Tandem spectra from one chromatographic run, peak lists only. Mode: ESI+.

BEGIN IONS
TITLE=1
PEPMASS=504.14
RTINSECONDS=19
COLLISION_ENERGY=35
468.22 100
END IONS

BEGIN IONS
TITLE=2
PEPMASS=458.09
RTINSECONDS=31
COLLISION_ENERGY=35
444.27 100
END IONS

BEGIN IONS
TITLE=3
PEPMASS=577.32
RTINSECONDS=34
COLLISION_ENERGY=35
382.90 100
END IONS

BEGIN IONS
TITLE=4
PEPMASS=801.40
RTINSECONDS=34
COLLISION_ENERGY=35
587.81 100
END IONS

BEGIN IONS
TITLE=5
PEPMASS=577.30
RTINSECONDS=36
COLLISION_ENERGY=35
258.58 100
END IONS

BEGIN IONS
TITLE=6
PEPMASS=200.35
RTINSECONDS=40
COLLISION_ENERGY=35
90.64 100
END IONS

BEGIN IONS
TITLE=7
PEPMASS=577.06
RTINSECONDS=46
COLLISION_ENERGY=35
259.03 100
END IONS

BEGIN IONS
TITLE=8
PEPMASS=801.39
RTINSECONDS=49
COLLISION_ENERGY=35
493.79 100
END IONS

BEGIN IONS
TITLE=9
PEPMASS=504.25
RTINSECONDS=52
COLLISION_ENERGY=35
262.19 100
END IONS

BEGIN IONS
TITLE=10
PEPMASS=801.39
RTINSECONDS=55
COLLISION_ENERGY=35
342.93 100
END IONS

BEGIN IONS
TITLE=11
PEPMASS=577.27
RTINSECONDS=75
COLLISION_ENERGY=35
259.00 100
END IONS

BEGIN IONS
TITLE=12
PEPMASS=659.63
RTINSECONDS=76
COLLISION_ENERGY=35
408.59 100
END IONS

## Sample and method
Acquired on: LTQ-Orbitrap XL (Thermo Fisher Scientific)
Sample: blank or medium control
Dataset: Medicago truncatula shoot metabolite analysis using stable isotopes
